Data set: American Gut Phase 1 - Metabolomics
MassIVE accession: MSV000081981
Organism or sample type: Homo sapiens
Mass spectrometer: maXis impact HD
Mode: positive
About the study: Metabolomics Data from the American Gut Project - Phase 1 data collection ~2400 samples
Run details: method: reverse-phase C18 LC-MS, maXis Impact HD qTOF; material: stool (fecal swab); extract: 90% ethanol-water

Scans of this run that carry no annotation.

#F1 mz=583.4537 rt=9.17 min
Dominant, >60%: 583.4521 | Major, 25-60%: 581.4471 | Minor, 5-25%: 101.0583 / 115.0757 / 117.0938 / 175.1344 / 198.9110 / 199.1773 / 269.1820 / 281.2924 / 283.2611 / 310.3044 / 558.0118 / 581.3488

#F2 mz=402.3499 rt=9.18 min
Dominant, >60%: 402.3506 | Major, 25-60%: 137.0618 | Minor, 5-25%: 83.0792 / 138.0687 / 163.0753 / 177.0879 / 399.3008 | Trace, <5%: 97.1033 / 121.0642 / 136.0346 / 136.0546 / 204.1816 / 262.1846 / 400.3716

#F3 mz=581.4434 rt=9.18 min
Dominant, >60%: 581.4354 | Trace, <5%: 215.1432 / 227.1954 / 279.2249 / 283.2766 / 296.2520 / 308.3011 / 317.1784 / 324.2888 / 368.3762 / 561.4720 / 566.3660 / 578.3950 / 579.5405

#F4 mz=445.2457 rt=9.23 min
Dominant, >60%: 443.3343 / 445.2403 | Minor, 5-25%: 133.0997 / 149.0497 / 175.0728 / 188.1672 / 203.1101 / 289.2867 / 290.3042 / 319.2610 / 327.2618 / 341.1894 / 359.0248 / 399.2359

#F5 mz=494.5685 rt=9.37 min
Dominant, >60%: 494.5656 | Major, 25-60%: 98.9843 | Minor, 5-25%: 267.1768 / 275.0587 / 435.3580 / 492.5269 | Trace, <5%: 167.0788 / 175.1272 / 255.0739 / 258.2763 / 296.2855 / 340.8221 / 363.1761 / 457.3402

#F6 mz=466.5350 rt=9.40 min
Dominant, >60%: 466.5331 | Trace, <5%: 102.0762 / 113.1335 / 119.0514 / 147.1151 / 205.1938 / 214.2476 / 228.2032 / 240.1513 / 267.1384 / 271.2653 / 280.2244 / 298.0899 / 464.4231

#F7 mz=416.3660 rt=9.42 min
Dominant, >60%: 151.0750 / 416.3659 | Minor, 5-25%: 150.0676 / 152.0799 / 191.1058 / 205.1201 | Trace, <5%: 119.0827 / 135.0825 / 137.0579 / 161.1330 / 162.0658 / 173.0954 / 177.0913 / 192.1159

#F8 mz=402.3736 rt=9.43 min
Dominant, >60%: 402.3757 | Minor, 5-25%: 95.0780 / 96.0883 / 123.1179 / 139.1528 / 147.1159 / 151.0710 / 151.1487 / 157.0960 / 161.1316 / 247.1762 / 249.0676 / 330.3146 / 400.3103

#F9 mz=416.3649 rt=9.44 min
Dominant, >60%: 151.0749 / 416.3658 | Minor, 5-25%: 150.0691 / 152.0815 / 177.0922 / 191.1102 | Trace, <5%: 119.0833 / 122.0697 / 138.0689 / 153.0870 / 159.0767 / 163.0742 / 192.1121 / 373.3144

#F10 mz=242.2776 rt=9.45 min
Dominant, >60%: 85.1049 / 99.0756 / 111.1242 / 112.1186 / 205.2040 | Major, 25-60%: 109.9042 / 110.0133 / 239.8838

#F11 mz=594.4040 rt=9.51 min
Dominant, >60%: 594.4024 | Minor, 5-25%: 81.0695 / 87.0456 / 215.1436 / 255.2275 / 309.3289 / 310.3146 / 313.2663 / 325.1414 / 327.3308 / 411.2784 / 591.4335 / 591.9323 / 591.9594

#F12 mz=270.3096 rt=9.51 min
Dominant, >60%: 83.0843 / 85.1012 / 102.1292 / 124.1107 / 231.1268

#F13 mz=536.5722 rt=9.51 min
Dominant, >60%: 282.2797 / 536.5783 | Minor, 5-25%: 83.0882 / 87.0457 / 170.0254 / 280.3017 / 281.2929 / 283.2843 / 284.2954 / 299.2990 / 336.7999 / 435.3610 / 534.4205 / 534.5646

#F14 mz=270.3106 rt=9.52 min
Dominant, >60%: 270.3135 | Minor, 5-25%: 85.1060 / 99.0427 / 182.1180 / 254.2193 / 267.8131 | Trace, <5%: 100.0749 / 147.1109 / 218.1980

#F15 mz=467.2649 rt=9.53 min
Dominant, >60%: 133.0902 / 177.1102 / 186.1214 / 228.2124 / 239.1509 / 465.2976 / 467.2610 | Major, 25-60%: 81.0680 / 205.1922 / 273.1870 / 299.0512 / 407.2317 / 464.4401 / 465.3600

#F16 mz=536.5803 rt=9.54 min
Dominant, >60%: 282.2791 / 536.5781 | Minor, 5-25%: 87.0467 / 98.9839 / 264.2658 / 281.3004 / 283.2770 / 284.2917 / 533.3578 / 534.5538 | Trace, <5%: 144.1427 / 194.1590 / 319.0748 / 371.1061

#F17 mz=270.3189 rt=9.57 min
Dominant, >60%: 270.3163 | Minor, 5-25%: 227.2529 | Trace, <5%: 159.0803 / 226.2510

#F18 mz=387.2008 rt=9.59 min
Dominant, >60%: 387.2011 | Major, 25-60%: 385.2558 | Minor, 5-25%: 89.0596 / 113.9361 / 123.1229 / 225.0387 / 322.3100 / 341.1913 / 342.1877 | Trace, <5%: 284.1516

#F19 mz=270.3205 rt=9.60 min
Dominant, >60%: 85.1013 / 181.0997 / 268.1010

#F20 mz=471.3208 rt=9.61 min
Dominant, >60%: 162.9095 / 468.5421 / 469.2137 | Major, 25-60%: 97.1014 / 163.1451 / 219.1266 / 233.2322 / 468.4169 / 469.3260 / 469.4117 / 469.5496

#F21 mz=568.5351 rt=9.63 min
Dominant, >60%: 282.2798 / 310.3122 / 565.5669 | Major, 25-60%: 299.3051 | Minor, 5-25%: 133.0876 / 227.2002 / 256.2615 / 266.2691 / 281.2963 / 283.2822 / 311.3065 / 312.3310 / 510.5033 / 566.5596

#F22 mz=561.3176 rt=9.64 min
Dominant, >60%: 559.3830 / 561.3235 | Major, 25-60%: 310.3100 | Minor, 5-25%: 115.0727 / 124.0858 / 125.0747 / 140.0424 / 256.2655 / 265.1772 / 282.2878 / 329.1656 / 515.3150 / 559.5019 / 559.5783

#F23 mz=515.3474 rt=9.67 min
Dominant, >60%: 515.3526 | Minor, 5-25%: 98.9818 / 133.0972 / 189.1620 / 190.9020 / 203.1243 / 246.9804 / 256.2700 / 285.2903 / 489.8367 / 494.4823 / 496.2545 / 512.5198 / 513.3530

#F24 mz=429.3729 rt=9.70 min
Dominant, >60%: 165.0920 / 429.3770 | Major, 25-60%: 427.3081 | Minor, 5-25%: 149.0958 / 163.1125 / 166.0831 / 175.1138 / 177.0927 / 203.1423 / 215.1460 / 285.2413 / 311.3059 / 373.3253 / 415.2059

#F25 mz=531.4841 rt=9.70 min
Dominant, >60%: 531.4895 | Minor, 5-25%: 133.0618 / 176.0853 / 185.0945 / 200.8671 / 215.1281 / 269.0920 / 419.2056 / 466.2796 / 500.2719 / 507.3458 / 529.3831 / 529.4805 | Trace, <5%: 223.9549

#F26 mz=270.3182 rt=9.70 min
Dominant, >60%: 270.3166 | Minor, 5-25%: 85.1010 / 124.0871 / 268.2618 | Trace, <5%: 242.8439 / 268.2204

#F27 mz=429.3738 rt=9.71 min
Dominant, >60%: 165.0912 / 427.3009 / 429.3753 | Minor, 5-25%: 163.1093 / 164.0853 / 164.1186 / 173.0955 / 177.0933 / 203.1017 / 205.1181 / 207.1344 / 233.1536 / 252.0651 / 411.9546

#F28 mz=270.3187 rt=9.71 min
Dominant, >60%: 270.3149 | Minor, 5-25%: 83.0849 / 85.1039 / 119.0524 / 184.8935 / 226.2611 | Trace, <5%: 84.0437 / 227.2321

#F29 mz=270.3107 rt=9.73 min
Dominant, >60%: 270.3135 | Trace, <5%: 113.1293

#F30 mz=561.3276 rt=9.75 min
Dominant, >60%: 559.3809 / 561.3228 | Minor, 5-25%: 118.0831 / 124.0881 / 125.0909 / 282.2802 / 283.2872 / 310.3143 / 399.2332 / 515.3201 / 517.3513 / 541.3874 / 558.5211 / 559.5150
